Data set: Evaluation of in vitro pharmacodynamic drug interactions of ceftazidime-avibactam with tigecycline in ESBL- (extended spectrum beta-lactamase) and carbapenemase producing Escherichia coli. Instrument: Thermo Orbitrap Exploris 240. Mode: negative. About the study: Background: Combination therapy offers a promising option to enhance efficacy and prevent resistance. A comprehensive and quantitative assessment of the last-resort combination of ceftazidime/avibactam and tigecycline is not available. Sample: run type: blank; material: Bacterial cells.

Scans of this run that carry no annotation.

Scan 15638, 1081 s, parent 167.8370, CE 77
132.8681|100%;
167.8371|10%

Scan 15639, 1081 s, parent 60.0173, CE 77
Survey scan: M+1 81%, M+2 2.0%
60.0173|100%;
59.9855|1%

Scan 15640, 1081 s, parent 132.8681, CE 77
132.8681|100%;
115.0038|3%;
65.0147|1%;
106.0420|1%;
71.0140|1%;
57.9697|1%

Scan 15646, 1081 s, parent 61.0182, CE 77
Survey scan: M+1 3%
61.0182|100%;
60.9935|1%;
59.9867|1%

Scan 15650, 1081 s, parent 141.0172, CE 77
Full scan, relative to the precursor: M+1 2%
59.0139|100%;
69.5080|2%

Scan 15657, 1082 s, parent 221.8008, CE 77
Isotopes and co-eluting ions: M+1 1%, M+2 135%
123.9023|100%;
221.8009|15%;
61.9883|3%;
159.8869|3%

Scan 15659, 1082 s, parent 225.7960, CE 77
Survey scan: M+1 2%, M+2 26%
125.9000|100%;
123.9023|28%;
127.8974|25%;
225.7972|14%

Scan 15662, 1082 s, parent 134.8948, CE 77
134.8946|100%;
99.9260|11%;
41.9614|4%

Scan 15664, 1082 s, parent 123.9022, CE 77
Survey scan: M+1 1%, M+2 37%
123.9023|100%;
41.0145|2%;
94.0303|1%;
82.0412|1%;
82.0298|1%

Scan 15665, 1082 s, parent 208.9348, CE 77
49.3304|100%;
85.5539|91%;
90.0229|75%;
76.1483|73%

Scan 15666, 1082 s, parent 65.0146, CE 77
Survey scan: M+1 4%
65.0147|100%;
55.9645|1%

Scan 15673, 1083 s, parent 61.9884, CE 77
61.9885|100%;
45.9935|6%

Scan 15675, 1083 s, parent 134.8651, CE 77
134.8656|100%;
99.9259|2%;
44.9669|1%

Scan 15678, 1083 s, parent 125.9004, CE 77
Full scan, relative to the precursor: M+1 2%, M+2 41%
125.9000|100%;
115.8820|1%;
49.0792|1%;
91.0358|1%

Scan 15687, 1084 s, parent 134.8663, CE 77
134.8656|100%;
99.9260|2%

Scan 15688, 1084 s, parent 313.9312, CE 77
61.9884|100%;
304.1344|14%;
253.1230|12%;
243.9133|11%

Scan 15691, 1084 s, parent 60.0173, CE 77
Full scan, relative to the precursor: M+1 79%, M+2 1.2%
60.0173|100%;
59.9854|1%

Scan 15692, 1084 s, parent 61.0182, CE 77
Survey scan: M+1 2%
61.0181|100%

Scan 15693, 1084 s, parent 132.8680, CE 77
132.8681|100%;
115.0038|1%;
71.0140|1%;
65.0149|1%;
46.9506|1%

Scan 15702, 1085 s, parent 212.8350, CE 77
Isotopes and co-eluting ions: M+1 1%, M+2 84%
114.9365|100%;
123.9027|33%;
212.8348|11%;
91.9426|3%

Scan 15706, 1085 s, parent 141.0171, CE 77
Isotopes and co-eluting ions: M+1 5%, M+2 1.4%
59.0139|100%

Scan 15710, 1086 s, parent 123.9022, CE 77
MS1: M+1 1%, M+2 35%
123.9023|100%;
41.0146|5%;
82.0414|3%;
82.0299|2%

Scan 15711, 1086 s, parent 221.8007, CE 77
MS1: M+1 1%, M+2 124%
123.9023|100%;
221.8012|18%;
61.9885|5%;
159.8872|3%

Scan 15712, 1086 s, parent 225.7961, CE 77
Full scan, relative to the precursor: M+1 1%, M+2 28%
125.9000|100%;
127.8973|27%;
123.9023|23%;
225.7954|21%;
163.8822|4%;
75.0672|3%

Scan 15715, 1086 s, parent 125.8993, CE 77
125.9000|100%;
93.8582|1%;
95.8260|1%

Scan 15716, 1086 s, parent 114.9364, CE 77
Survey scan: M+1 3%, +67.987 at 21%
114.9363|100%;
71.0504|7%;
97.9313|6%;
68.0032|3%;
43.9286|3%

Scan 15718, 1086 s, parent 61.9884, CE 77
61.9885|100%;
45.9935|7%

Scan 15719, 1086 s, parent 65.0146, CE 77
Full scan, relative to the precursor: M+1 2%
65.0146|100%;
47.9641|1%

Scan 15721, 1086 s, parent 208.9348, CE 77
171.5629|100%;
60.0843|94%;
89.6029|87%

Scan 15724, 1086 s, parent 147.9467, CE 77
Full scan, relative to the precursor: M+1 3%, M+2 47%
103.9567|100%;
75.3255|8%;
52.6869|8%;
57.3298|8%;
90.1090|7%

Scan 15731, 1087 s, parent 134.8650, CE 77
134.8657|100%;
99.9258|3%;
99.9974|1%

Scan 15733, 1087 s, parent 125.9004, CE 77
125.9000|100%;
50.1549|1%;
53.8380|1%

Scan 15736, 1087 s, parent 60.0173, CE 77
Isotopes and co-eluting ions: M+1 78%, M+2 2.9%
60.0173|100%;
59.9855|1%

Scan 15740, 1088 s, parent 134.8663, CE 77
134.8657|100%;
99.9259|3%;
117.9958|1%

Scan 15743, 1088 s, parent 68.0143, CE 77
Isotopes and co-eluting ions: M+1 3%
68.0143|100%;
50.0037|74%

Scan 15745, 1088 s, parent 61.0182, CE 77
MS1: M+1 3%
61.0182|100%;
60.9934|1%

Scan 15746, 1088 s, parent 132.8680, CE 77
132.8681|100%;
65.0148|2%;
106.0413|2%;
115.0042|1%;
46.9671|1%

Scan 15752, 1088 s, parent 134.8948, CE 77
134.8946|100%;
99.9260|13%;
63.9669|3%

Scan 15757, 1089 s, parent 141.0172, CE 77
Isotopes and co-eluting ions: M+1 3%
59.0140|100%;
79.9216|2%;
126.6030|2%

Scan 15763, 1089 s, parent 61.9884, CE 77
61.9885|100%;
45.9935|6%

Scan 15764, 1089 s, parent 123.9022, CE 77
123.9023|100%;
41.0147|5%;
82.0412|3%;
82.0299|1%

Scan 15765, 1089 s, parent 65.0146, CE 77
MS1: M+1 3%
65.0146|100%;
53.9578|1%

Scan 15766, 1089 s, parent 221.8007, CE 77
123.9022|100%;
221.8015|14%;
61.9886|3%;
159.8876|3%

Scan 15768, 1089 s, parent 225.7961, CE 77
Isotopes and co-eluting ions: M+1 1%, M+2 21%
125.9000|100%;
127.8976|24%;
123.9022|23%;
225.7962|16%

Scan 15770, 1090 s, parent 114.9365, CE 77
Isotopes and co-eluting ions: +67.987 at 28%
114.9365|100%;
73.0411|6%;
59.0138|4%;
71.0507|3%;
43.0662|3%

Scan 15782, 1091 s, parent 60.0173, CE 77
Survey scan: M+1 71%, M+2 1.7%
60.0173|100%;
59.9855|2%

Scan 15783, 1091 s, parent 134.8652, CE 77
134.8657|100%;
99.9259|3%

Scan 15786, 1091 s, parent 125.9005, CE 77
125.9001|100%;
70.9522|2%;
65.8489|1%;
69.2954|1%;
56.4908|1%

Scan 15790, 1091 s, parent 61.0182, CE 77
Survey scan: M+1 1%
61.0182|100%;
60.9931|1%

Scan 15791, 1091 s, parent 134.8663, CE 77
134.8656|100%;
99.9260|3%;
128.9094|1%;
67.9984|1%

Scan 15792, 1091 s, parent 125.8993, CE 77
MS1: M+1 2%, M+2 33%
125.9000|100%;
116.1518|1%

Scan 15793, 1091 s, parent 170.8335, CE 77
170.8333|100%;
144.0562|30%

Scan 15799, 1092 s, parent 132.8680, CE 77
132.8681|100%;
106.0411|1%;
65.0147|1%;
74.9399|1%;
44.0520|1%;
84.9448|1%

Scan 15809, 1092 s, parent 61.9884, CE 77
61.9885|100%;
45.9935|7%

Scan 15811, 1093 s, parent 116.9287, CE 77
116.9284|100%;
99.9260|32%

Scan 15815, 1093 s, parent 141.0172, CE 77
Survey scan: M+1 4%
59.0139|100%;
46.7089|3%;
61.7359|2%;
102.4556|2%;
101.8583|2%

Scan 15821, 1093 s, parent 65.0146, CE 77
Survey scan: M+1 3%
65.0147|100%;
48.0272|1%

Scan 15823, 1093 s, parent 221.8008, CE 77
123.9023|100%;
221.8007|9%;
61.9888|7%;
159.8872|4%

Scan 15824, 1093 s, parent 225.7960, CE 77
125.9001|100%;
127.8973|23%;
123.9020|23%;
225.7964|22%

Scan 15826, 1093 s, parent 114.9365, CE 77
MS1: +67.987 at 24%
114.9364|100%;
73.0408|7%;
97.9320|6%;
59.0139|5%;
71.0505|4%;
43.9213|3%
